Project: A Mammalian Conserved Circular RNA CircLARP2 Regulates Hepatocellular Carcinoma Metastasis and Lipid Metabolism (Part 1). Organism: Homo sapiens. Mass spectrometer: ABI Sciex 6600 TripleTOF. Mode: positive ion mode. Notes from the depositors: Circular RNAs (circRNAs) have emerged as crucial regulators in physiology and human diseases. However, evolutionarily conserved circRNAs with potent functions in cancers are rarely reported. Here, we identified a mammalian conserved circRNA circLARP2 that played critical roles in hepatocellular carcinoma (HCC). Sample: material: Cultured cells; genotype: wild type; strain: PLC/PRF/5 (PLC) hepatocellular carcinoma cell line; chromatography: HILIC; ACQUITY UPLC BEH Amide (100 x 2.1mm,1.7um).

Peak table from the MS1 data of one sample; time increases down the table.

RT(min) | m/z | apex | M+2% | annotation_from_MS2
11.60 | 785.6516 | 4.1e8 | 14 | C45H89N2O6P [M+H]+
11.65 | 759.6361 | 1.9e8 | - | SM 38:1;O2, C43H87N2O6P [M+H]+
11.69 | 788.6140 | 7.0e9 | 13 | C44H86NO8P [M+H]+
11.69 | 814.6297 | 1.8e9 | 15 | C46H88NO8P [M+H]+
11.69 | 1576.2233 | 2.0e8 | 51 |
11.69 | 1602.2382 | 9.1e7 | 53 |
11.77 | 811.6667 | 6.0e8 | 16 | SM 42:3;O2, C47H91N2O6P [M+H]+
11.78 | 810.5967 | 6.9e7 | - | C44H86NNaO8P+
11.78 | 735.6079 | 3.3e7 | - |
11.79 | 770.5680 | 1.2e8 | 15 | C43H81NO8P+
11.79 | 629.5488 | 4.2e7 | - |
11.81 | 785.6519 | 2.6e8 | 13 | C45H89N2O6P [M+H]+
11.84 | 798.6347 | 7.9e7 | 12 | PC O-38:3, C46H88NO7P [M+H]+
11.87 | 760.6196 | 2.3e8 | 13 | C43H87NO7P+
11.91 | 840.6457 | 2.1e8 | 15 |
11.91 | 548.5390 | 1.9e8 | 9 | C36H70NO2+
11.91 | 846.6352 | 1.4e8 | - | PC O-42:7, C50H88NO7P [M+H]+
11.91 | 776.6146 | 6.9e7 | 14 | PC 35:0, C43H86NO8P [M+H]+
11.91 | 836.6123 | 5.8e7 | - | C46H88NNaO8P+
11.91 | 588.5313 | 4.9e7 | 8 |
11.91 | 566.5495 | 4.9e7 | 8 | Cer 36:1;O2, C36H71NO3 [M+H]+
11.91 | 778.5726 | 4.3e7 | - | C45H80NO7P [M+H]+
11.91 | 824.6502 | 4.0e7 | 12 | C48H91NO7P+
11.97 | 796.6195 | 1.1e8 | - |
12.03 | 746.5675 | 1.5e9 | 12 |
12.03 | 605.5489 | 6.5e8 | 10 | C39H73O4+
12.03 | 802.6301 | 2.4e8 | 15 | C45H89NO8P+
12.03 | 772.5829 | 1.5e8 | 16 |
12.03 | 1492.1291 | 1.5e8 | 46 |
12.03 | 760.5828 | 1.0e8 | - | C42H82NO8P [M+H]+
12.03 | 786.6364 | 7.9e7 | - |
12.03 | 631.5645 | 5.4e7 | 11 | C41H75O4+
12.03 | 754.5727 | 3.7e7 | 12 | C43H81NO7P+
12.03 | 768.5497 | 3.7e7 | - |
12.03 | 786.5979 | 3.6e7 | - | C44H85NO8P+
12.04 | 787.6672 | 7.1e7 | 13 |
12.04 | 1337.8649 | 3.4e7 | 36 |
12.07 | 716.5562 | 6.6e7 | 22 | C40H78NO7P [M+H]+
12.08 | 761.6523 | 7.5e7 | 14 |
12.11 | 848.6507 | 2.1e8 | - |
12.11 | 1468.9225 | 6.3e7 | 40 |
12.11 | 866.6612 | 3.1e7 | 17 |
12.17 | 799.6680 | 5.4e8 | 14 | C46H92N2O6P+
12.17 | 746.6040 | 2.4e8 | - |
12.21 | 798.6353 | 1.7e8 | - |
12.21 | 821.6504 | 5.2e7 | - |
12.23 | 772.6193 | 1.6e9 | - | C44H87NO7P+
12.23 | 828.6459 | 1.3e8 | 18 | C47H91NO8P+
12.25 | 794.6016 | 9.6e7 | - |
12.25 | 822.6340 | 3.4e7 | - |
12.29 | 1197.7941 | 5.5e7 | 25 |
12.29 | 804.5880 | 3.1e7 | - | C47H82NO7P [M+H]+
12.33 | 748.6194 | 7.8e8 | 12 | C42H86NO7P [M+H]+
12.33 | 770.6017 | 5.0e7 | - | C42H86NNaO7P+
12.33 | 754.5727 | 4.2e7 | 10 |
12.33 | 565.5656 | 4.2e7 | 7 |
12.37 | 1134.7853 | 2.4e8 | 26 |
12.37 | 1156.7674 | 1.1e8 | 26 |
12.37 | 630.6170 | 9.1e7 | 11 | C42H80NO2+
12.37 | 1116.7749 | 7.5e7 | 23 |
12.37 | 596.5964 | 7.2e7 | 8 | C38H78NO3+
12.37 | 799.6365 | 4.5e7 | - |
12.39 | 774.6348 | 9.1e8 | - |
12.39 | 806.6041 | 3.4e7 | 16 |
12.43 | 776.6418 | 1.2e8 | - |
12.43 | 1108.7699 | 5.6e7 | 27 |
12.43 | 772.5830 | 3.9e7 | - | C43H83NO8P+
12.47 | 850.6666 | 1.1e8 | 18 |
12.47 | 796.6173 | 7.1e7 | - |
12.47 | 824.6508 | 6.9e7 | - | C48H90NO7P [M+H]+
12.47 | 1130.7518 | 4.9e7 | 26 |
12.53 | 704.5570 | 5.5e7 | - | PE O-34:1, C39H78NO7P [M+H]+
12.57 | 752.5550 | 3.4e7 | - |
12.59 | 800.6504 | 2.7e8 | 12 |
12.61 | 730.5727 | 4.8e8 | 11 | C41H81NO7P+
12.61 | 994.7147 | 8.5e7 | 20 |
12.61 | 758.2202 | 5.1e7 | 59 |
12.61 | 762.6354 | 5.1e7 | 11 | C43H89NO7P+
12.61 | 589.5542 | 4.7e7 | 11 |
12.61 | 603.4608 | 3.7e7 | 11 |
12.61 | 648.5186 | 3.5e7 | 12 |
12.65 | 972.7326 | 1.7e8 | 21 | C54H101NO13 [M+H]+
12.65 | 954.7218 | 8.8e7 | 22 |
12.66 | 630.6169 | 8.6e7 | 10 | C42H80NO2+
12.68 | 790.6300 | 3.3e7 | - | C44H89NO8P+
12.69 | 813.6820 | 6.8e9 | 15 | C47H93N2O6P [M+H]+
12.69 | 1626.3598 | 1.5e8 | 57 |
12.71 | 946.7174 | 4.7e7 | 20 | C52H99NO13 [M+H]+
12.74 | 1600.3448 | 4.4e7 | 63 |
12.75 | 756.5886 | 4.3e7 | - | C43H83NO7P+
12.79 | 787.6666 | 1.9e9 | 14 |
12.79 | 842.6614 | 3.2e8 | 16 | C48H92NO8P [M+H]+
12.81 | 816.6458 | 3.9e8 | 15 | PC 38:1, C46H90NO8P [M+H]+
12.81 | 809.6488 | 1.5e8 | 14 |
12.84 | 617.5103 | 6.0e7 | 8 |
12.84 | 339.2888 | 4.1e7 | - | C21H39O3+
12.86 | 868.6772 | 8.6e7 | - | C50H95NO8P+
12.86 | 643.5258 | 7.6e7 | 10 |
12.86 | 839.6985 | 3.6e7 | 16 |
12.86 | 603.5335 | 3.2e7 | 10 | C39H72O5 [M+H-H2O]+
12.91 | 835.6643 | 2.5e8 | 15 | C47H93N2NaO6P+
13.02 | 642.5783 | 4.5e7 | 10 |
13.03 | 602.5859 | 1.1e8 | - | C40H76NO2+
13.07 | 832.6617 | 3.3e8 | 16 |
13.07 | 576.5704 | 9.3e7 | 9 |
13.08 | 792.6692 | 3.8e8 | 16 |
13.08 | 810.6800 | 2.4e8 | 16 | HexCer 42:2;O2, C48H91NO8 [M+H]+
13.08 | 630.6169 | 1.7e8 | 11 |
13.08 | 264.2680 | 3.8e7 | 3 |
13.12 | 815.6978 | 4.5e8 | 14 | C47H95N2O6P [M+H]+
13.13 | 1339.8809 | 4.9e7 | 31 |
13.13 | 837.6799 | 3.1e7 | - |
13.14 | 628.6013 | 2.7e8 | - | C42H79NO3 [M+H-H2O]+
13.14 | 766.6538 | 1.5e8 | 16 | C46H89NO8 [M+H-H2O]+
13.14 | 784.6644 | 1.0e8 | 14 | HexCer 40:1;O2, C46H89NO8 [M+H]+
13.14 | 646.6119 | 8.5e7 | - | C42H79NO3 [M+H]+
13.14 | 604.6015 | 7.2e7 | 10 |
13.14 | 1361.8629 | 4.2e7 | 39 |
13.17 | 806.6462 | 1.4e8 | 15 |
13.18 | 789.6827 | 1.3e8 | 14 | C45H93N2O6P [M+H]+
13.18 | 668.5938 | 6.7e7 | 11 |
13.18 | 876.6822 | 4.9e7 | - |
13.20 | 602.5859 | 7.5e7 | - |
13.26 | 827.6998 | 1.4e8 | 16 |
13.26 | 849.6814 | 3.3e7 | - | C48H95N2NaO6P+
13.29 | 800.6510 | 1.1e8 | - |
13.29 | 826.6672 | 4.3e7 | - |
13.30 | 823.6652 | 1.3e8 | - |
13.30 | 803.6904 | 7.8e7 | 3 |
13.34 | 801.6834 | 5.5e8 | - |
13.34 | 824.6686 | 7.2e7 | - |
13.40 | 1199.8097 | 7.8e7 | 29 |
13.46 | 776.6510 | 4.4e7 | - | C44H90NO7P [M+H]+
13.47 | 1136.8004 | 3.0e8 | 26 |
13.47 | 1158.7825 | 2.1e8 | 25 |
13.47 | 632.6326 | 1.2e8 | 11 | C42H82NO2+
13.47 | 802.6648 | 1.2e8 | 15 |
13.47 | 1118.7904 | 1.0e8 | 26 |
13.51 | 852.6833 | 3.7e7 | 21 |
13.55 | 616.6015 | 1.5e8 | - | C41H78NO2+
13.55 | 656.5940 | 8.6e7 | 11 |
13.55 | 634.6122 | 4.0e7 | 11 | Cer 41:2;O2, C41H79NO3 [M+H]+
13.64 | 590.5860 | 4.4e7 | 11 | C39H76NO2+
13.67 | 820.6618 | 1.2e8 | - |
13.67 | 780.6695 | 6.7e7 | 15 | C47H91NO8 [M+H-H2O]+
13.67 | 798.6798 | 5.1e7 | 15 | HexCer 41:1;O2, C47H91NO8 [M+H]+
13.67 | 758.6041 | 3.8e7 | - |
13.67 | 618.6169 | 3.2e7 | 11 |
13.72 | 996.7301 | 1.4e8 | 22 |
13.73 | 974.7477 | 4.3e8 | 20 | Hex2Cer 42:1;O2, C54H103NO13 [M+H]+
13.73 | 956.7374 | 2.2e8 | 21 |
13.76 | 632.6325 | 2.4e8 | 11 | C42H82NO2+
13.76 | 619.5260 | 9.8e7 | 9 |
13.76 | 264.2680 | 3.4e7 | - |
13.77 | 870.6924 | 3.3e8 | 16 | C50H96NO8P [M+H]+
13.77 | 841.7139 | 2.6e8 | 16 | C49H98N2O6P+
13.77 | 844.6776 | 1.2e8 | - | PC 40:1, C48H94NO8P [M+H]+
13.77 | 896.7087 | 4.8e7 | 19 |
13.77 | 579.5337 | 4.4e7 | 10 | C37H71O4+
13.79 | 647.4572 | 1.3e9 | 11 |
13.80 | 838.6835 | 1.5e8 | - |
13.82 | 815.6978 | 4.7e9 | 15 | C47H96N2O6P+
13.86 | 1630.3908 | 1.0e8 | 64 |
13.92 | 839.6866 | 4.3e7 | - |
13.94 | 837.6799 | 2.9e8 | - |
14.03 | 670.6093 | 1.9e8 | 11 |
14.04 | 1318.2307 | 4.9e7 | 47 |
14.07 | 630.6168 | 1.0e9 | - | C42H80NO2+
14.07 | 648.6273 | 3.3e8 | 12 | Cer 42:2;O2, C42H81NO3 [M+H]+
14.07 | 612.6065 | 7.6e7 | - |
14.13 | 264.2680 | 1.3e8 | 2 |
14.13 | 644.5939 | 5.6e7 | 9 |
14.13 | 586.5910 | 4.0e7 | 10 |
14.14 | 604.6013 | 4.9e8 | 10 | C40H78NO2+
14.15 | 622.6119 | 1.2e8 | 12 | Cer 40:1;O2, C40H79NO3 [M+H]+
14.17 | 794.6846 | 6.4e8 | 16 | C48H93NO8 [M+H-H2O]+
14.17 | 812.6953 | 4.3e8 | 15 | HexCer 42:1;O2, C48H93NO8 [M+H]+
14.17 | 834.6772 | 3.1e8 | 16 |
14.17 | 632.6319 | 2.9e8 | 11 |
14.17 | 829.7149 | 9.6e7 | 16 |
14.17 | 614.6222 | 4.2e7 | 13 |
14.18 | 1646.3679 | 3.3e7 | 65 |
14.21 | 817.7136 | 8.4e7 | 14 | SM 42:0;O2, C47H97N2O6P [M+H]+
14.25 | 630.6169 | 3.3e8 | - | C42H81NO3 [M+H-H2O]+
14.25 | 648.6276 | 9.9e7 | - | C42H81NO3 [M+H]+
14.29 | 670.6094 | 1.0e8 | - |
14.45 | 650.6434 | 4.9e7 | 14 |
14.46 | 848.6932 | 3.1e7 | 17 |
14.48 | 624.6278 | 3.1e7 | 10 | Cer 40:0;O2, C40H81NO3 [M+H]+
14.57 | 644.6328 | 3.7e7 | - | C43H82NO2+
14.65 | 618.6171 | 2.0e8 | 11 | C41H80NO2+
14.65 | 658.6096 | 9.3e7 | 11 |
14.65 | 636.6276 | 5.3e7 | 11 | Cer 41:1;O2, C41H81NO3 [M+H]+
14.73 | 898.7241 | 4.3e7 | 17 | C52H100NO8P [M+H]+
14.80 | 647.5572 | 9.2e7 | 10 |
14.80 | 872.7083 | 6.6e7 | 18 | C50H98NO8P [M+H]+
14.82 | 843.7299 | 4.0e7 | 16 | C49H99N2O6P [M+H]+
15.06 | 658.6483 | 4.5e7 | - | C44H84NO2+
15.14 | 632.6322 | 1.1e9 | 11 | C42H82NO2+
15.14 | 650.6428 | 3.3e8 | 11 | Cer 42:1;O2, C42H83NO3 [M+H]+
